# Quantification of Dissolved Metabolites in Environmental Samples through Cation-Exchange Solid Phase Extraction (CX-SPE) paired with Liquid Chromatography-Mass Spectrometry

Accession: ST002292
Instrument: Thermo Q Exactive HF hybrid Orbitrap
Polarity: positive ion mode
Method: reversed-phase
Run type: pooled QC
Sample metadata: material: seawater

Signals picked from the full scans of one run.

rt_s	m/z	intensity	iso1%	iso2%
662	462.243	1.3e5	30	-
662	230.617	1.0e5	-	-
662	210.104	7.4e4	-	-
663	467.222	2.4e5	37	-
663	208.622	2.0e5	27	-
663	231.625	2.0e5	33	-
663	255.211	2.0e5	19	-
663	421.216	6.7e4	-	-
663	393.225	6.6e4	-	-
663	111.021	5.0e5	-	-
663	140.015	8.2e4	-	-
663	526.432	6.9e4	-	-
664	188.563	3.0e5	-	-
664	115.016	1.6e5	-	-
665	414.304	1.1e5	23	-
666	330.337	1.0e5	25	-
666	393.305	1.1e5	30	-
669	319.191	7.0e4	-	-
670	408.254	2.8e5	29	-
670	452.280	1.8e5	28	-
670	109.023	3.8e5	-	-
672	188.563	2.6e5	-	-
673	364.227	2.3e5	33	-
674	222.477	6.7e4	-	-
674	299.258	2.4e5	21	-
674	94.546	1.2e5	-	-
676	301.216	1.6e5	20	-
676	181.014	8.7e4	-	-
677	200.008	2.3e5	-	-
677	414.304	1.1e5	19	-
678	225.030	2.1e5	-	-
679	111.021	5.2e5	-	-
679	296.971	3.5e5	-	-
679	95.050	2.0e5	-	-
679	102.092	2.1e5	-	-
680	408.369	7.8e4	-	-
680	390.285	6.1e5	15	-
680	395.241	1.4e5	22	-
681	216.096	1.1e5	-	-
682	188.563	2.8e5	-	-
682	364.342	7.2e4	-	-
682	140.021	4.8e5	-	-
682	320.259	1.1e5	-	-
683	303.232	3.4e5	21	-
683	348.290	1.3e5	22	-
683	247.133	8.5e4	-	-
683	111.021	5.2e5	-	-
683	327.253	2.5e5	26	-
684	102.092	1.9e5	-	-
684	403.233	2.0e5	22	-
685	340.264	2.0e5	27	-
688	111.021	5.3e5	-	-
688	114.017	2.7e5	-	-
689	196.017	5.6e5	-	-
689	193.974	9.1e4	-	-
689	94.546	1.2e5	-	-
690	246.659	2.3e5	27	-
690	415.237	9.4e4	-	-
690	181.014	8.5e4	-	-
690	331.284	7.6e4	-	-
690	188.563	2.2e5	-	-
690	226.146	1.7e5	24	-
690	111.021	4.9e5	-	-
691	102.092	2.1e5	-	-
693	280.264	6.8e4	-	-
694	188.563	2.4e5	-	-
695	386.124	7.7e4	-	-
696	256.264	3.7e5	19	-
698	336.326	9.7e4	29	-
699	123.545	1.3e5	-	-
699	222.477	6.4e4	-	-
699	212.032	9.4e4	-	-
699	209.043	2.8e5	-	-
699	285.221	2.0e5	26	-
700	188.563	2.5e5	-	-
701	91.030	1.2e5	-	-
702	270.279	5.2e5	17	-
702	111.021	5.0e5	-	-
702	256.263	2.9e5	-	-
703	282.279	6.8e4	-	-
703	188.563	2.5e5	13	-
703	476.279	9.1e4	-	-
704	109.522	1.9e5	-	-
704	110.522	5.5e5	-	-
704	181.014	8.8e4	-	-
705	305.248	1.0e5	21	-
705	91.030	1.2e5	-	-
705	94.546	1.1e5	-	-
706	111.021	4.9e5	-	-
706	124.544	4.1e5	-	-
706	130.522	8.8e4	-	-
708	111.021	5.3e5	-	-
708	480.158	1.3e5	31	-
708	463.131	1.1e5	-	-
708	102.092	2.2e5	-	-
709	181.014	9.8e4	-	-
710	265.253	6.9e4	-	-
710	283.263	3.5e5	18	-
712	95.050	1.6e5	-	-
713	94.546	1.0e5	-	-
713	171.138	2.8e5	-	-
714	448.363	1.5e5	21	-
714	403.305	2.2e5	22	-
714	95.050	1.5e5	-	-
714	158.986	7.6e4	-	-
714	102.092	2.3e5	-	-
716	181.014	9.6e4	-	-
716	95.050	1.5e5	-	-
716	282.279	3.0e5	21	-
716	102.092	2.1e5	-	-
717	91.030	1.2e5	-	-
717	188.563	2.4e5	-	-
718	111.021	5.2e5	-	-
718	270.279	1.3e5	25	-
718	352.321	1.5e5	30	-
719	102.092	2.0e5	-	-
719	95.050	1.6e5	-	-
719	326.305	7.6e4	-	-
719	188.563	2.2e5	-	-
720	377.248	1.6e5	28	-
721	286.942	2.1e5	-	-
721	383.265	7.9e4	-	-
721	353.121	7.8e4	-	-
721	162.547	6.8e4	-	-
722	102.092	2.1e5	-	-
723	423.243	7.3e4	-	-
723	111.021	5.4e5	-	-
724	94.546	1.2e5	-	-
724	406.217	4.4e5	39	6
724	188.563	2.3e5	-	-
724	181.014	1.0e5	-	-
725	451.275	1.2e5	-	-
725	102.092	2.1e5	-	-
726	356.316	1.0e5	-	-
727	260.675	3.6e5	23	-
727	240.161	2.7e5	27	-
727	359.316	1.2e5	28	-
727	443.268	1.0e5	27	-
727	367.246	8.5e4	-	-
728	310.310	8.3e4	-	-
729	479.096	1.7e5	35	15
730	111.522	6.4e4	-	-
731	102.092	1.9e5	-	-
732	308.295	9.9e4	-	-
733	102.092	2.1e5	-	-
733	354.337	1.2e5	37	-
733	181.014	9.8e4	-	-
734	188.563	2.4e5	-	-
735	123.551	1.1e5	-	-
735	520.312	7.5e4	-	-
736	271.274	3.6e5	16	-
736	102.092	2.0e5	-	-
736	91.030	1.4e5	-	-
736	427.369	7.2e4	-	-
736	263.612	7.1e4	-	-
736	451.275	4.6e5	33	7
736	423.243	1.2e5	34	-
736	505.322	8.4e4	34	-
736	483.377	6.5e4	-	-
737	111.021	5.8e5	-	-
739	111.021	5.3e5	-	-
739	94.546	1.1e5	-	-
740	181.014	1.1e5	-	-
741	479.096	2.1e5	33	14
743	310.311	4.1e5	21	-
743	95.050	1.4e5	-	-
743	111.021	5.8e5	-	-
744	102.092	2.0e5	-	-
744	188.563	2.0e5	-	-
746	94.546	1.1e5	-	-
746	224.113	6.9e4	-	-
746	95.044	1.8e5	-	-
746	125.045	7.0e4	-	-
747	102.092	1.9e5	-	-
747	222.477	6.4e4	-	-
748	102.092	2.0e5	-	-
749	181.014	1.0e5	-	-
749	188.563	2.0e5	-	-
749	122.060	1.8e5	-	-
751	462.343	1.0e5	24	-
751	334.310	7.6e4	-	-
751	188.563	2.2e5	-	-
751	554.176	1.9e5	33	24
752	114.559	9.4e4	-	-
753	215.090	1.5e5	-	-
753	91.030	1.5e5	-	-
754	111.021	5.9e5	-	-
754	102.092	2.2e5	-	-
755	188.563	2.1e5	-	-
755	181.014	1.2e5	-	-
755	130.533	2.3e5	-	-
755	405.279	1.2e5	25	-
755	552.447	6.5e4	-	-
756	226.180	2.9e5	11	-
756	431.385	1.6e5	33	-
756	408.309	9.7e4	23	-
756	209.154	1.2e5	-	-
756	209.987	8.0e4	-	-
757	181.014	1.0e5	-	-
757	188.563	2.1e5	-	-
757	102.092	1.7e5	-	-
757	298.311	1.2e5	22	-
758	384.326	3.0e5	29	-
759	336.326	1.8e5	25	-
759	508.421	1.5e5	22	-
759	476.322	6.6e4	-	-
760	324.326	7.7e4	-	-
761	283.263	7.5e4	-	-
762	111.021	6.1e5	-	-
762	395.277	3.8e5	25	-
762	390.322	1.3e5	-	-
762	339.345	1.8e5	13	-
763	226.180	3.0e5	14	-
763	431.385	1.8e5	29	-
763	198.185	8.9e4	-	-
763	173.133	6.6e4	-	-
763	244.191	3.3e5	17	-
763	464.395	2.4e5	23	-
763	209.154	1.3e5	-	-
763	384.347	1.2e5	-	-
763	408.309	1.0e5	27	-
765	410.363	9.4e4	36	-
765	102.092	2.0e5	-	-
766	326.378	1.2e5	-	-
766	336.326	4.9e5	26	-
767	188.563	1.8e5	-	-
767	534.437	6.8e4	-	-
768	420.369	2.4e5	24	-
769	324.326	6.7e4	-	-
769	188.563	1.9e5	-	-
771	181.014	1.3e5	-	-
772	490.411	1.5e5	28	-
773	386.342	2.7e5	30	-
773	378.222	1.1e5	41	-
773	288.039	6.4e4	-	-
774	102.092	2.1e5	-	-
774	91.030	1.4e5	-	-
774	181.014	1.1e5	-	-
775	181.014	1.2e5	-	-
776	421.293	2.2e5	31	-
776	371.316	1.6e5	24	-
776	416.337	1.3e5	24	-
776	94.546	1.1e5	-	-
777	91.030	1.6e5	-	-
777	446.384	1.6e5	21	-
778	181.014	1.1e5	-	-
778	326.378	1.4e5	-	-
781	102.092	2.1e5	-	-
781	188.563	2.4e5	-	-
782	111.021	6.1e5	-	-
783	510.280	2.9e5	39	8
783	555.337	9.1e4	38	-
784	527.306	8.3e4	40	-
784	222.479	7.7e4	-	-
784	205.017	2.0e5	-	-
784	124.041	7.7e4	-	-
784	180.022	6.8e4	-	-
785	422.294	2.4e5	22	-
785	95.050	1.6e5	-	-
785	383.400	1.4e5	33	-
785	463.321	1.2e5	48	-
785	113.036	8.6e4	-	-
785	465.269	7.1e4	-	-
785	229.675	5.0e5	31	-
785	321.315	4.1e5	22	-
785	111.541	2.3e5	-	-
785	360.324	1.6e5	-	-
785	237.661	1.3e5	32	-
785	181.014	1.3e5	-	-
785	111.522	7.7e4	-	-
785	282.279	6.9e4	-	-
786	102.092	2.1e5	-	-
786	413.266	2.0e5	26	-
786	436.342	1.4e5	26	-
786	143.060	2.2e5	-	-
786	91.030	1.3e5	-	-
787	138.995	2.1e5	-	-
787	392.237	2.6e5	31	-
787	216.096	1.1e5	-	-
788	628.195	1.5e5	49	34
789	91.030	1.3e5	-	-
789	181.014	1.4e5	-	-
789	111.522	8.2e4	-	-
790	209.077	8.3e4	-	-
790	156.991	1.6e5	-	-
793	423.308	1.7e5	30	-
793	492.426	8.8e4	-	-
793	352.357	8.0e4	27	-
794	181.014	1.4e5	-	-
795	188.563	1.6e5	-	-
797	102.092	2.0e5	-	-
797	188.563	1.5e5	-	-
797	91.030	1.5e5	-	-
798	181.014	1.2e5	-	-
798	448.400	7.3e4	-	-
799	188.563	1.6e5	-	-
800	91.030	1.4e5	-	-
803	91.030	1.4e5	-	-
804	181.014	1.4e5	-	-
805	94.547	7.9e4	-	-
806	102.092	2.0e5	-	-
806	91.030	1.4e5	-	-
807	181.014	1.4e5	-	-
807	95.050	1.0e5	-	-
810	340.358	5.4e5	24	-
810	181.014	1.5e5	-	-
810	419.316	1.0e5	31	-
813	181.014	1.3e5	-	-
814	102.092	1.9e5	-	-
815	181.014	1.4e5	-	-
817	91.030	1.4e5	-	-
817	181.014	1.3e5	-	-
820	702.214	9.5e4	55	41
821	188.563	1.5e5	-	-
822	181.014	1.3e5	-	-
824	368.154	1.0e5	-	-
824	427.379	7.3e4	-	-
824	181.014	1.4e5	-	-
827	216.096	9.4e4	-	-
828	181.014	1.6e5	-	-
829	91.030	1.5e5	-	-
832	181.014	1.5e5	-	-
832	553.390	1.1e5	30	-
833	447.347	9.9e4	-	-
834	112.018	3.2e5	-	-
834	181.014	1.5e5	-	-
834	105.045	1.0e5	-	-
837	91.030	1.4e5	-	-
838	188.563	1.2e5	-	-
839	368.389	1.1e5	26	-
839	181.014	1.4e5	-	-
839	91.030	1.3e5	-	-
842	131.534	5.4e5	-	-
842	670.468	8.4e4	36	-
842	91.030	1.4e5	-	-
842	509.504	6.4e4	42	-
845	181.014	1.3e5	-	-
848	776.233	8.5e4	61	49
849	132.531	2.1e5	-	-
849	91.030	1.3e5	-	-
850	564.430	1.3e5	33	-
853	484.473	1.2e5	39	-
854	139.988	2.4e5	-	-
854	91.030	1.4e5	-	-
854	141.983	9.7e4	-	-
854	188.563	1.1e5	-	-
855	91.030	1.3e5	-	-
856	536.166	2.3e5	39	24
856	181.014	1.6e5	-	-
857	91.030	1.3e5	-	-
857	214.943	1.5e5	-	-
858	91.030	1.5e5	-	-
860	181.014	1.4e5	-	-
862	91.030	1.3e5	-	-
862	698.500	7.6e4	53	-
863	382.441	3.7e5	32	-
863	183.010	7.0e4	-	-
865	559.518	2.5e5	43	-
865	582.594	1.5e5	42	-
865	181.014	1.5e5	-	-
870	512.504	4.7e5	34	8
871	91.030	1.4e5	-	-
871	216.940	9.8e4	-	-
872	850.252	6.7e4	78	55
872	181.014	1.5e5	-	-
872	91.030	1.3e5	-	-
876	91.030	1.5e5	-	-
877	614.518	5.5e5	44	6
877	318.210	2.0e5	36	-
877	553.369	1.5e5	25	-
877	91.030	1.5e5	-	-
880	184.986	8.4e4	-	-
882	91.030	1.4e5	-	-
883	610.185	2.1e5	51	34
884	132.035	6.8e4	-	-
884	181.014	1.5e5	-	-
884	91.030	1.4e5	-	-
885	91.030	1.3e5	-	-
885	207.018	7.6e4	-	-
886	316.155	7.9e4	-	-
886	587.549	2.5e5	30	-
886	610.625	1.1e5	37	-
887	447.347	9.5e4	-	-
889	91.030	1.4e5	-	-
890	181.014	1.6e5	-	-
892	708.512	6.2e5	44	12
892	762.559	3.3e5	57	15
892	685.436	2.3e5	46	-
892	91.030	1.3e5	-	-
892	233.872	9.7e4	-	-
894	210.113	1.2e5	-	-
895	91.030	1.3e5	-	-
898	91.030	1.3e5	-	-
903	91.030	1.3e5	-	-
904	95.050	6.4e4	-	-
905	231.875	1.0e5	-	-
906	593.599	2.3e5	41	9
907	684.204	1.3e5	58	35
908	101.116	3.1e5	-	-
908	110.060	1.4e5	-	-
